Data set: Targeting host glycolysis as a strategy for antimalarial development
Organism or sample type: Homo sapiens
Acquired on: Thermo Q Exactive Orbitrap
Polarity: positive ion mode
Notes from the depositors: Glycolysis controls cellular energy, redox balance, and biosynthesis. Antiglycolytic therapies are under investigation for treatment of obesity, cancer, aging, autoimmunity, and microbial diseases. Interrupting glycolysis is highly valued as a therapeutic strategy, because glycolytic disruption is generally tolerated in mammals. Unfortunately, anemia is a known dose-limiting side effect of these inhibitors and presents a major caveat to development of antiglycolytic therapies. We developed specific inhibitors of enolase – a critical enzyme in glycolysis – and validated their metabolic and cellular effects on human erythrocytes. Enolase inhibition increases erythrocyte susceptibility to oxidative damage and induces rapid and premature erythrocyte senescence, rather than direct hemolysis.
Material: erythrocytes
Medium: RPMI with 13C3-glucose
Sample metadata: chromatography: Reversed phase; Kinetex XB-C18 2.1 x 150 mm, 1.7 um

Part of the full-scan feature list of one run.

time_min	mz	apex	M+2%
1.14	104.108	1.4e7	-
1.14	175.119	8.5e6	-
1.14	185.032	4.9e6	-
1.14	559.125	4.6e6	14
1.14	537.143	4.4e6	14
1.14	521.169	2.8e6	-
1.14	156.077	2.1e6	-
1.14	553.117	1.9e6	23
1.14	775.241	1.9e6	-
1.14	759.268	1.8e6	-
1.14	797.223	1.5e6	-
1.14	179.129	1.4e6	-
1.14	154.059	1.4e6	-
1.14	136.048	1.3e6	-
1.14	835.179	1.3e6	-
1.14	114.067	1.2e6	-
1.14	819.205	1.1e6	-
1.14	813.196	8.0e5	-
1.14	171.017	6.6e5	-
1.14	69.265	6.6e5	-
1.14	265.112	6.5e5	-
1.14	781.250	6.2e5	-
1.14	302.115	5.7e5	-
1.14	394.175	5.4e5	-
1.14	152.032	4.4e5	-
1.14	65.271	4.4e5	-
1.14	198.124	4.3e5	-
1.15	239.106	7.9e8	4
1.15	477.205	1.3e8	8
1.15	147.076	8.2e7	1
1.15	79.022	5.5e7	-
1.15	385.175	3.7e7	4
1.15	515.161	1.7e7	14
1.15	499.187	1.6e7	8
1.15	162.113	1.5e7	-
1.15	715.304	1.0e7	14
1.15	90.056	9.7e6	-
1.15	133.061	8.1e6	-
1.15	737.285	7.8e6	17
1.15	106.050	6.7e6	-
1.15	169.059	4.8e6	-
1.15	240.104	4.8e6	-
1.15	371.159	2.9e6	-
1.15	753.259	2.4e6	31
1.15	407.157	2.2e6	-
1.15	76.040	2.2e6	-
1.15	296.066	1.6e6	-
1.15	371.196	1.4e6	-
1.15	99.093	1.1e6	-
1.15	413.218	1.0e6	-
1.15	87.056	9.5e5	-
1.15	292.017	9.0e5	-
1.15	155.043	8.9e5	-
1.15	152.038	8.8e5	-
1.15	88.040	8.8e5	-
1.15	151.048	8.5e5	-
1.15	295.026	6.9e5	-
1.15	221.095	5.1e5	-
1.15	344.149	4.9e5	-
1.15	99.513	4.8e5	-
1.15	293.026	4.0e5	-
1.15	116.035	3.9e5	-
1.16	130.050	5.8e7	1
1.16	132.066	1.8e7	2
1.16	120.066	9.6e6	-
1.16	258.110	8.5e6	-
1.16	156.042	8.4e6	-
1.16	140.068	7.8e6	-
1.16	84.045	7.1e6	-
1.16	102.056	3.0e6	-
1.16	176.103	2.8e6	-
1.16	159.077	2.6e6	-
1.16	370.164	2.3e6	-
1.16	101.072	1.8e6	-
1.16	280.092	1.5e6	-
1.16	530.116	1.3e6	-
1.16	86.061	1.3e6	-
1.16	138.054	9.9e5	-
1.16	242.642	8.2e5	-
1.16	358.164	7.8e5	-
1.16	148.074	6.9e5	-
1.16	230.114	6.6e5	-
1.16	533.125	6.0e5	-
1.16	166.053	4.4e5	-
1.17	118.087	1.8e8	1
1.17	132.077	1.3e8	-
1.17	206.063	5.4e7	1
1.17	203.053	5.0e7	1
1.17	222.037	1.4e7	7
1.17	219.027	1.2e7	7
1.17	146.118	6.2e6	-
1.17	133.080	5.9e6	-
1.17	386.126	5.2e6	-
1.17	129.066	5.1e6	-
1.17	389.136	2.8e6	-
1.17	383.116	2.5e6	-
1.17	444.162	2.5e6	-
1.17	441.151	2.4e6	-
1.17	126.022	1.7e6	-
1.17	133.074	1.5e6	-
1.17	184.074	1.3e6	-
1.17	146.081	1.2e6	-
1.17	119.084	8.6e5	-
1.17	188.116	8.3e5	-
1.17	114.055	8.3e5	-
1.17	263.074	8.1e5	-
1.17	148.004	7.5e5	-
1.17	205.068	7.4e5	-
1.17	159.113	7.2e5	-
1.17	104.071	7.0e5	-
1.17	329.585	5.6e5	-
1.17	624.201	5.5e5	-
1.17	201.549	5.2e5	-
1.18	116.071	6.9e7	-
1.18	70.066	5.3e6	-
1.18	370.176	3.8e6	-
1.18	138.055	3.0e6	-
1.18	160.097	2.3e6	-
1.18	249.156	2.3e6	-
1.18	113.108	1.8e6	-
1.18	83.061	1.8e6	-
1.18	354.169	1.7e6	-
1.18	320.599	1.4e6	-
1.18	201.107	1.4e6	-
1.18	198.097	1.3e6	-
1.18	85.029	1.3e6	-
1.18	122.027	1.3e6	-
1.18	417.056	1.2e6	-
1.18	291.581	9.8e5	-
1.18	293.085	8.7e5	-
1.18	297.013	8.2e5	-
1.18	235.165	7.6e5	-
1.18	299.020	7.4e5	-
1.18	420.066	7.1e5	-
1.18	294.004	6.8e5	-
1.18	322.104	6.3e5	-
1.18	145.050	6.1e5	-
1.18	319.094	6.0e5	-
1.18	296.010	6.0e5	-
1.18	475.091	5.7e5	-
1.18	414.046	5.5e5	-
1.18	472.081	5.3e5	-
1.18	349.616	4.9e5	-
1.18	127.039	4.9e5	-
1.18	247.090	4.7e5	-
1.18	102.092	3.9e5	-
1.19	249.206	7.7e5	-
1.19	356.185	6.7e5	-
1.19	175.108	5.3e5	-
1.19	121.029	4.3e5	-
1.21	144.102	3.1e7	-
1.21	74.061	7.1e6	-
1.21	100.076	5.7e6	-
1.21	149.024	3.4e6	-
1.21	114.092	1.9e6	-
1.21	158.961	1.3e6	-
1.21	279.159	1.3e6	-
1.21	186.113	1.3e6	-
1.21	244.079	1.2e6	-
1.21	195.175	1.0e6	-
1.21	386.159	8.6e5	-
1.21	113.964	7.0e5	-
1.21	111.117	6.6e5	-
1.21	128.951	6.5e5	-
1.21	101.060	6.3e5	-
1.21	115.076	5.4e5	-
1.21	371.102	5.3e5	-
1.21	80.050	4.6e5	-
1.21	130.967	4.6e5	-
1.21	84.082	4.5e5	-
1.21	236.992	4.3e5	-
1.21	186.957	4.2e5	-
1.21	143.082	3.9e5	-
1.21	99.081	3.8e5	-
1.22	204.123	2.5e7	-
1.22	72.082	1.6e7	-
1.22	160.133	9.0e6	-
1.22	148.061	8.0e6	-
1.22	134.027	6.8e6	-
1.22	230.096	5.3e6	-
1.22	192.160	2.5e6	-
1.22	203.139	1.7e6	-
1.22	246.091	1.4e6	-
1.23	182.081	2.5e7	2
1.23	123.056	2.4e7	-
1.23	150.059	1.9e7	-
1.23	241.155	1.4e7	-
1.23	229.155	8.1e6	-
1.23	218.139	6.6e6	-
1.23	165.055	5.8e6	-
1.23	133.032	4.6e6	-
1.23	123.044	3.6e6	-
1.23	375.224	2.6e6	-
1.23	262.128	1.6e6	-
1.23	215.139	1.1e6	-
1.23	189.124	8.7e5	-
1.23	754.260	8.1e5	-
1.23	205.119	5.2e5	-
1.24	79.022	2.4e9	-
1.24	132.102	1.5e8	-
